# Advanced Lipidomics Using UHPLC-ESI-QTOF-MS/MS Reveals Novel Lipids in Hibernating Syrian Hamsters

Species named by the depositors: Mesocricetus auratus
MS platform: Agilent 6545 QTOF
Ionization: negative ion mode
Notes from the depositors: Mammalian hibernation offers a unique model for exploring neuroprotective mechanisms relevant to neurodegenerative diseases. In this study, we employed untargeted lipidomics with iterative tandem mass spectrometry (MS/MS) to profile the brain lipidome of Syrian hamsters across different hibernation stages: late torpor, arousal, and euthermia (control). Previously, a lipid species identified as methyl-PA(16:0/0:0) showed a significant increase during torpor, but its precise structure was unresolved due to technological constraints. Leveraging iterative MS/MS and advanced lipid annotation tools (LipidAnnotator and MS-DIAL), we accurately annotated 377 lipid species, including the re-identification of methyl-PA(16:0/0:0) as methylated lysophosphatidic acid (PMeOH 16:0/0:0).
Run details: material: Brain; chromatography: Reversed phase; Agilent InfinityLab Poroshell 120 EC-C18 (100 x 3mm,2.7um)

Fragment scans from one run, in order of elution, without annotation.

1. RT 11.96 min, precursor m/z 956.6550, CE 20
mass | 127.0544 | 129.0169 | 141.0167 | 143.9898 | 277.1790 | 291.1961 | 311.1706 | 311.2939 | 837.6403 | 896.6731
Intensity | 3 | 4 | 100 | 9 | 3 | 4 | 10 | 5 | 3 | 5

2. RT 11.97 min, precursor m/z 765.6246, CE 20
mass | 59.0131 | 111.0807 | 125.0981 | 126.0263 | 253.0698 | 255.2264 | 283.2628 | 499.3627 | 527.3958 | 765.6251
Intensity | 10 | 10 | 18 | 12 | 13 | 12 | 19 | 22 | 26 | 100

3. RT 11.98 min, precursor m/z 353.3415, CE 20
mass | 48.9836 | 86.1050 | 102.0886 | 164.9841 | 227.7442 | 255.2358 | 262.0876 | 271.1545 | 309.2760 | 353.3408
Intensity | 4 | 3 | 5 | 4 | 3 | 3 | 4 | 3 | 4 | 100

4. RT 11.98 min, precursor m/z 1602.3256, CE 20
mass | 189.5413 | 277.7641 | 279.4164 | 772.5754 | 774.5873 | 800.6041 | 800.6606 | 1271.5750 | 1289.1809 | 1602.3197
Intensity | 4 | 4 | 3 | 5 | 4 | 4 | 100 | 4 | 3 | 47

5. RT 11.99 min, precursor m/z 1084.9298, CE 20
mass | 465.4360 | 530.0048 | 747.1158 | 800.6624 | 801.6600 | 802.6899 | 860.6556 | 921.6755 | 1024.6528 | 1025.8892
Intensity | 5 | 5 | 5 | 100 | 18 | 4 | 9 | 5 | 7 | 7

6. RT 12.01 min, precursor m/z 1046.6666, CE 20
mass | 188.0707 | 219.1513 | 235.0667 | 579.5352 | 718.2869 | 800.6584 | 822.6411 | 882.6618 | 986.6447 | 987.6522
Intensity | 15 | 12 | 12 | 12 | 13 | 22 | 100 | 11 | 52 | 13

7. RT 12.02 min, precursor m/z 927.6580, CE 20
mass | 59.0134 | 68.9952 | 112.9848 | 113.9882 | 117.0184 | 141.0162 | 142.0204 | 785.6694 | 807.6493 | 867.6721
Intensity | 13 | 13 | 68 | 16 | 14 | 100 | 15 | 8 | 17 | 18

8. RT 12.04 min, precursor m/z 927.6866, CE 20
mass | 59.0138 | 112.9849 | 114.9890 | 115.0005 | 116.9728 | 141.0161 | 142.0190 | 274.9616 | 785.6631 | 867.6732
Intensity | 24 | 36 | 11 | 5 | 6 | 100 | 14 | 5 | 6 | 13

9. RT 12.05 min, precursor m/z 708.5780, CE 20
mass | 59.0132 | 60.0161 | 61.0186 | 61.9889 | 89.0250 | 112.9846 | 127.0389 | 246.2564 | 471.3340 | 648.6301
Intensity | 22 | 15 | 13 | 38 | 18 | 100 | 15 | 11 | 12 | 30

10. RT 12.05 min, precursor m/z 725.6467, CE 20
mass | 61.9888 | 112.9847 | 664.6220 | 665.6265 | 666.6346
Intensity | 100 | 4 | 3 | 70 | 6

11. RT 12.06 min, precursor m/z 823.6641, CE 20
mass | 57.9793 | 89.0250 | 90.0250 | 100.9298 | 143.0347 | 158.9741 | 159.9743 | 160.0331 | 711.3381 | 773.6535
Intensity | 24 | 64 | 22 | 27 | 20 | 100 | 46 | 22 | 21 | 23

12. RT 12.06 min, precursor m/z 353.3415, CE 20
mass | 46.9451 | 59.0131 | 100.1256 | 164.1156 | 236.1227 | 251.1616 | 255.2308 | 281.2876 | 295.1887 | 353.3406
Intensity | 3 | 6 | 8 | 7 | 8 | 4 | 7 | 5 | 8 | 100

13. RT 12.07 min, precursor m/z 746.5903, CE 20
mass | 68.9948 | 83.0245 | 112.9854
Intensity | 7 | 10 | 100

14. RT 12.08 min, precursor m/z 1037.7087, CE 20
mass | 141.0178 | 222.9973 | 223.0186 | 316.1830 | 561.0620 | 814.6763 | 873.7112 | 918.6595 | 955.7108 | 1037.7152
Intensity | 74 | 16 | 100 | 11 | 10 | 46 | 30 | 12 | 11 | 10

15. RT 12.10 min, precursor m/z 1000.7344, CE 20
mass | 173.0431 | 198.0129 | 283.2649 | 284.2702 | 339.1964 | 367.3546 | 368.3008 | 767.0806 | 940.6176 | 1000.7339
Intensity | 8 | 8 | 19 | 13 | 7 | 11 | 7 | 6 | 7 | 100

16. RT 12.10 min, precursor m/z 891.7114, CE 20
mass | 61.9887 | 63.9918 | 817.6756 | 853.6959
Intensity | 100 | 4 | 6 | 3

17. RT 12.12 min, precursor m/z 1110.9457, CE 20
mass | 282.0442 | 325.9648 | 356.7681 | 621.4672 | 733.9429 | 826.6758 | 827.6809 | 864.6123 | 882.5681 | 946.6208
Intensity | 5 | 5 | 6 | 7 | 4 | 100 | 17 | 7 | 4 | 4

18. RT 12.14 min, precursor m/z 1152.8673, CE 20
mass | 283.9084 | 325.1828 | 326.1220 | 524.3151 | 613.4883 | 825.8329 | 1010.2782 | 1092.4365 | 1093.6543 | 1152.8679
Intensity | 9 | 100 | 10 | 7 | 9 | 6 | 8 | 6 | 9 | 55

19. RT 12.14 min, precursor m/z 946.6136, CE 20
mass | 59.0264 | 118.9243 | 130.9431 | 591.3309 | 782.6069 | 820.9401 | 864.6072 | 865.6083 | 886.6350 | 946.6192
Intensity | 18 | 62 | 15 | 11 | 61 | 16 | 100 | 19 | 20 | 41

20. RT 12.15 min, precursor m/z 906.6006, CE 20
mass | 55.9129 | 78.9172 | 147.8371 | 255.2303 | 283.2665 | 339.3243 | 447.2790 | 526.0834 | 875.6237 | 906.6057
Intensity | 28 | 82 | 24 | 28 | 33 | 21 | 24 | 35 | 29 | 100

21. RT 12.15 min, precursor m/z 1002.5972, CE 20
mass | 117.1320 | 141.0138 | 254.8522 | 271.2804 | 357.7866 | 625.4149 | 717.6061 | 838.5920 | 920.5978 | 1002.5970
Intensity | 14 | 14 | 20 | 15 | 12 | 16 | 27 | 100 | 31 | 42

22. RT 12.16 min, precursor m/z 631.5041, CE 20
mass | 61.9897 | 90.9072 | 96.8797 | 190.8782 | 244.1275 | 270.8456 | 482.9149 | 528.8287 | 539.3975 | 580.2207
Intensity | 40 | 34 | 24 | 31 | 100 | 25 | 28 | 32 | 38 | 30

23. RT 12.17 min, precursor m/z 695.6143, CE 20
mass | 59.0137 | 61.9889 | 83.0508 | 127.0387 | 216.8494 | 228.2008 | 283.2635 | 635.4631 | 635.6171 | 636.6032
Intensity | 55 | 25 | 14 | 8 | 10 | 12 | 16 | 14 | 100 | 8

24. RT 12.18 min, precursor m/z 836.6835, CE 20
mass | 54.9372 | 59.0158 | 89.0217 | 158.9754 | 183.0013 | 295.2244 | 315.8014 | 513.8253 | 522.3912 | 549.0038
Intensity | 55 | 55 | 73 | 79 | 58 | 51 | 100 | 57 | 55 | 71

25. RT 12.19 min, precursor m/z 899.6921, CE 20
mass | 59.0131 | 61.9887 | 141.0178 | 205.2009 | 571.9351 | 681.1009 | 720.8126 | 746.6498 | 897.9336 | 899.6935
Intensity | 23 | 100 | 19 | 18 | 20 | 20 | 21 | 16 | 17 | 30

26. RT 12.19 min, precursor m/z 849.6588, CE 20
mass | 68.9972 | 259.9037 | 283.2662 | 522.4233 | 531.8063 | 653.2310 | 743.2639 | 789.4890 | 808.5778 | 849.6599
Intensity | 5 | 7 | 5 | 7 | 7 | 5 | 7 | 6 | 7 | 100

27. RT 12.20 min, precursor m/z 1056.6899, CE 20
mass | 290.1355 | 409.4033 | 558.4890 | 786.5344 | 811.6880 | 828.7011 | 832.6674 | 892.6824 | 996.6653 | 1056.6913
Intensity | 22 | 31 | 21 | 22 | 25 | 21 | 100 | 71 | 69 | 19

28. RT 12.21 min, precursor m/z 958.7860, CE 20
mass | 54.0320 | 112.9858 | 128.9451 | 130.9425 | 311.1670 | 311.2950 | 312.1709 | 689.6871 | 710.5123 | 877.6588
Intensity | 9 | 8 | 5 | 8 | 100 | 14 | 13 | 5 | 5 | 5

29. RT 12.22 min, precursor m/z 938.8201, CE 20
mass | 61.9886 | 141.0176 | 213.2667 | 252.1337 | 291.1995 | 491.9453 | 581.9574 | 758.6236 | 828.6610 | 938.8329
Intensity | 13 | 16 | 10 | 9 | 100 | 17 | 9 | 8 | 9 | 14

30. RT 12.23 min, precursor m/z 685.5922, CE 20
mass | 61.9896 | 121.0287 | 153.1871 | 234.1124 | 356.8800 | 357.6984 | 401.3758 | 501.2526 | 513.2361 | 685.5924
Intensity | 70 | 37 | 35 | 34 | 25 | 33 | 32 | 38 | 28 | 100

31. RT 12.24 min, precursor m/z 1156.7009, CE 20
mass | 145.1502 | 193.0260 | 325.1814 | 326.1944 | 434.2265 | 486.1889 | 850.6730 | 1014.6912 | 1067.5531 | 1096.6812
Intensity | 23 | 18 | 18 | 18 | 16 | 21 | 47 | 20 | 16 | 100

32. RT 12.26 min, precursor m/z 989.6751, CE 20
mass | 113.9711 | 116.9278 | 149.0777 | 158.9744 | 159.9750 | 279.8698 | 341.3694 | 430.2264 | 458.3338 | 770.8573
Intensity | 15 | 16 | 15 | 100 | 13 | 14 | 17 | 12 | 24 | 20

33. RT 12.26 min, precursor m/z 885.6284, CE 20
mass | 59.0105 | 61.9888 | 112.9837 | 337.3074 | 339.4013 | 363.3030 | 465.4662 | 557.2090 | 825.6722 | 885.6391
Intensity | 25 | 16 | 100 | 20 | 14 | 15 | 15 | 14 | 15 | 17

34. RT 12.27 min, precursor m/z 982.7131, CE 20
mass | 61.9882 | 141.0176 | 674.9016 | 805.9838 | 806.9881 | 807.9892 | 808.9888 | 846.1589 | 862.6766 | 922.6986
Intensity | 14 | 9 | 4 | 15 | 41 | 100 | 15 | 3 | 7 | 5

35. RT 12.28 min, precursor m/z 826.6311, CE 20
mass | 101.0241 | 112.9860 | 231.9325 | 356.3358 | 363.3225 | 365.3063 | 443.8684 | 541.4749 | 728.5963 | 826.6364
Intensity | 21 | 21 | 22 | 22 | 24 | 30 | 21 | 31 | 23 | 100

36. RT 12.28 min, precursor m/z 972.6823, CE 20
mass | 71.8905 | 100.9325 | 158.9748 | 193.0500 | 201.1089 | 255.2317 | 403.9702 | 812.2566 | 851.6691 | 857.2595
Intensity | 5 | 20 | 100 | 4 | 5 | 11 | 4 | 6 | 5 | 6

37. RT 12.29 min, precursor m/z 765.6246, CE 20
mass | 69.0351 | 99.0086 | 112.9861 | 125.0965 | 169.0845 | 187.1045 | 363.6737 | 513.3528 | 620.6962 | 765.6215
Intensity | 31 | 65 | 36 | 56 | 26 | 29 | 20 | 25 | 24 | 100

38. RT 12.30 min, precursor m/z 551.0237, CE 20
mass | 59.0131 | 141.0148 | 183.0039 | 223.0189 | 263.0056 | 265.0083 | 305.0005 | 305.0211 | 347.0103 | 354.6614
Intensity | 13 | 100 | 12 | 49 | 11 | 21 | 15 | 16 | 17 | 11

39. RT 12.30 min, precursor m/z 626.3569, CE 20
mass | 61.9887 | 73.0291 | 256.2416 | 402.4278 | 408.1852 | 462.3029 | 559.9499 | 566.5140 | 566.5563 | 626.3582
Intensity | 26 | 7 | 5 | 6 | 7 | 6 | 8 | 5 | 6 | 100

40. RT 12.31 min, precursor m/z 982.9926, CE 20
mass | 61.9882 | 141.0110 | 299.2452 | 417.8537 | 447.8192 | 756.0997 | 806.9860 | 807.9857 | 808.9894 | 982.9884
Intensity | 100 | 14 | 14 | 11 | 18 | 14 | 11 | 34 | 27 | 26

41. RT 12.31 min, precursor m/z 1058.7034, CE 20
mass | 141.0166 | 406.8231 | 462.1190 | 508.8281 | 691.5964 | 812.7020 | 834.6701 | 894.6987 | 976.7213 | 998.6917
Intensity | 46 | 45 | 37 | 58 | 39 | 68 | 100 | 45 | 48 | 46

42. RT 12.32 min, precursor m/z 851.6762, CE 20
mass | 45.0200 | 80.9158 | 143.0352 | 143.9923 | 277.1789 | 367.7809 | 671.0162 | 791.6065 | 815.7043 | 851.6770
Intensity | 9 | 13 | 13 | 25 | 10 | 10 | 9 | 12 | 13 | 100

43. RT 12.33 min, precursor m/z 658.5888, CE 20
mass | 59.0131 | 246.7428 | 309.0068 | 328.0636 | 403.7882 | 412.9240 | 514.4082 | 523.1064 | 553.0491 | 622.5848
Intensity | 70 | 59 | 72 | 70 | 56 | 64 | 64 | 100 | 74 | 77

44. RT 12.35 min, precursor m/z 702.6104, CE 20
mass | 61.9866 | 148.8910 | 283.2594 | 294.1745 | 396.4066 | 503.8242 | 504.4319 | 638.2723 | 669.8820 | 702.6063
Intensity | 62 | 31 | 100 | 29 | 27 | 42 | 24 | 26 | 20 | 80

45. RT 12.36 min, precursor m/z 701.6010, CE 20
mass | 61.9892 | 64.0328 | 91.9236 | 116.8413 | 311.1654 | 401.0210 | 478.0022 | 550.5923 | 590.4944 | 701.6025
Intensity | 100 | 70 | 66 | 50 | 54 | 89 | 96 | 68 | 61 | 80

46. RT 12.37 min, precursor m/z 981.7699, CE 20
mass | 59.0135 | 805.9836 | 806.9878 | 807.9911 | 981.7715
Intensity | 5 | 38 | 100 | 64 | 8

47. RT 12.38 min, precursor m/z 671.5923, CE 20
mass | 45.9928 | 59.0131 | 61.9888 | 119.9431 | 257.2347 | 303.1404 | 341.1062 | 399.9918 | 506.9092 | 514.3808
Intensity | 88 | 79 | 100 | 87 | 96 | 82 | 69 | 69 | 73 | 95

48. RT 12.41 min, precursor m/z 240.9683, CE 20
mass | 59.0135 | 72.9697 | 76.9559 | 76.9864 | 99.0090 | 105.0130 | 141.1007 | 195.0491 | 203.1021 | 225.0203
Intensity | 100 | 52 | 33 | 26 | 55 | 25 | 63 | 22 | 50 | 54

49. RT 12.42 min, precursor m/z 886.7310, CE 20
mass | 61.9861 | 179.8000 | 283.2591 | 387.3882 | 476.9693 | 798.8938 | 812.6423 | 813.6550 | 826.7130 | 827.7155
Intensity | 17 | 17 | 25 | 21 | 19 | 17 | 23 | 20 | 100 | 27

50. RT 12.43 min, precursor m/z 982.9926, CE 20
mass | 61.9885 | 100.9367 | 141.0180 | 464.2519 | 539.2116 | 694.5051 | 806.9894 | 807.9861 | 808.9937 | 982.9927
Intensity | 100 | 10 | 18 | 9 | 11 | 10 | 15 | 29 | 42 | 10

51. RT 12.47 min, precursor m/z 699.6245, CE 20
mass | 61.9887 | 204.7816 | 223.1891 | 245.9781 | 292.2045 | 393.3891 | 496.8052 | 573.5105 | 617.5054 | 639.6191
Intensity | 100 | 22 | 12 | 13 | 11 | 14 | 16 | 15 | 11 | 23

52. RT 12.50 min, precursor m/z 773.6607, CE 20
mass | 61.9884 | 223.0229 | 347.0103 | 404.8294 | 438.7581 | 446.9547 | 455.0586 | 468.0183 | 565.0203 | 731.0178
Intensity | 100 | 44 | 25 | 28 | 32 | 31 | 25 | 38 | 30 | 28

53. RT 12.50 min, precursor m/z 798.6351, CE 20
mass | 100.9324 | 131.0333 | 267.0390 | 314.3321 | 347.0105 | 471.0022 | 519.1944 | 553.0054 | 635.0069 | 798.6395
Intensity | 15 | 15 | 15 | 19 | 24 | 71 | 14 | 51 | 54 | 100

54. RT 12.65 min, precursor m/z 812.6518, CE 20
mass | 63.0859 | 246.1958 | 308.2131 | 337.3114 | 365.3410 | 386.9983 | 566.9953 | 649.0013 | 686.9976 | 812.6508
Intensity | 28 | 24 | 25 | 66 | 44 | 21 | 21 | 24 | 23 | 100

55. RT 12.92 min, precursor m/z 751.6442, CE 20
mass | 59.0135 | 160.9552 | 269.1355 | 407.1822 | 418.1022 | 461.9468 | 585.3632 | 590.2075 | 662.6440 | 751.6545
Intensity | 100 | 20 | 31 | 20 | 41 | 25 | 23 | 18 | 19 | 43

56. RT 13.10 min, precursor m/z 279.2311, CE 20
mass | 47.0473 | 88.9794 | 96.9583 | 96.9686 | 113.0635 | 138.9908 | 144.0797 | 151.1170 | 159.9174 | 279.2304
Intensity | 9 | 70 | 29 | 22 | 56 | 7 | 36 | 36 | 8 | 100

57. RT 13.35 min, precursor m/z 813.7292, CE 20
mass | 61.9888 | 139.8328 | 143.9921 | 203.9370 | 312.1332 | 323.1288 | 429.0055 | 568.0323 | 612.0439 | 717.9886
Intensity | 100 | 22 | 12 | 9 | 11 | 8 | 13 | 11 | 11 | 10

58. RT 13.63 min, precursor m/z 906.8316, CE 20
mass | 59.0137 | 112.9839 | 141.0177 | 183.0016 | 227.2001 | 241.2199 | 255.2312 | 353.3372 | 846.5930 | 906.8423
Intensity | 100 | 51 | 29 | 34 | 55 | 22 | 84 | 22 | 24 | 26

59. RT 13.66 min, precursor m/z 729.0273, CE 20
mass | 141.0138 | 265.0098 | 318.9944 | 319.0144 | 404.0468 | 432.8421 | 483.0191 | 488.6901 | 565.0035 | 647.0076
Intensity | 100 | 95 | 64 | 72 | 73 | 67 | 75 | 56 | 83 | 59

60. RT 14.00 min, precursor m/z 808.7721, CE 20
mass | 141.0175 | 145.0490 | 186.9618 | 200.1190 | 245.9996 | 263.7102 | 319.0130 | 562.1408 | 748.7517 | 749.7535
Intensity | 12 | 9 | 16 | 8 | 7 | 10 | 8 | 13 | 100 | 11

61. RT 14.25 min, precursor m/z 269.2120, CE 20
mass | 80.9135 | 91.0561 | 109.0282 | 119.0603 | 127.1051 | 155.0637 | 197.1852 | 207.1353 | 223.1993 | 226.0481
Intensity | 71 | 94 | 56 | 87 | 57 | 86 | 55 | 71 | 100 | 91

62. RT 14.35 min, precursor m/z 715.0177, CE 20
mass | 87.0945 | 141.0158 | 183.0055 | 223.0178 | 258.9130 | 294.0335 | 387.2171 | 469.0110 | 469.9444 | 509.9570
Intensity | 21 | 100 | 23 | 33 | 28 | 28 | 23 | 25 | 27 | 21

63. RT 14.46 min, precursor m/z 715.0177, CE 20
mass | 69.9094 | 141.0054 | 266.0798 | 307.3029 | 347.0103 | 387.0234 | 469.0048 | 540.5274 | 581.9584 | 633.9597
Intensity | 42 | 35 | 29 | 32 | 39 | 29 | 100 | 37 | 52 | 30

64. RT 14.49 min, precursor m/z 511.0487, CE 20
mass | 59.0135 | 101.0021 | 141.0164 | 183.0041 | 223.0179 | 265.0073 | 265.0436 | 347.0105 | 450.3294 | 451.3235
Intensity | 19 | 7 | 100 | 92 | 13 | 60 | 4 | 20 | 4 | 4

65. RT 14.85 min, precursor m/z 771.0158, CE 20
mass | 88.0671 | 141.0142 | 183.0016 | 266.8852 | 388.9977 | 443.0041 | 524.9828 | 525.0119 | 607.0066 | 608.0186
Intensity | 45 | 45 | 35 | 45 | 51 | 52 | 42 | 100 | 34 | 31

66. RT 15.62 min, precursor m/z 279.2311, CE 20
mass | 61.9888 | 81.9547 | 115.0378 | 185.0850 | 198.0113 | 233.2043 | 254.3062 | 269.1042 | 271.1936 | 279.2310
Intensity | 76 | 65 | 29 | 39 | 54 | 27 | 42 | 23 | 42 | 100

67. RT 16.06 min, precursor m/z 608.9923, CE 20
mass | 59.0132 | 100.9998 | 141.0178 | 183.0077 | 265.0097 | 280.9809 | 319.0149 | 347.0071 | 401.0192 | 429.0086
Intensity | 22 | 14 | 28 | 12 | 100 | 10 | 19 | 43 | 10 | 16

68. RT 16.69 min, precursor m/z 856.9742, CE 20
mass | 116.9728 | 487.3160 | 525.0086 | 525.0421 | 594.9915 | 610.9602 | 676.9936 | 677.0156 | 692.9620 | 774.9673
Intensity | 45 | 50 | 66 | 49 | 100 | 66 | 76 | 61 | 84 | 47

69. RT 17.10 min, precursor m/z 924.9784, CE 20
mass | 59.0133 | 119.9454 | 119.9721 | 292.8527 | 368.9610 | 504.2991 | 640.8998 | 678.9656 | 760.9695 | 842.9766
Intensity | 68 | 60 | 50 | 44 | 43 | 49 | 44 | 96 | 100 | 89

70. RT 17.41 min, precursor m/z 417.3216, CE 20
mass | 59.0141 | 74.0662 | 88.9760 | 116.9714 | 117.0104 | 183.0053 | 282.0402 | 330.0910 | 346.2406 | 397.9865
Intensity | 100 | 20 | 18 | 26 | 16 | 18 | 26 | 19 | 17 | 25
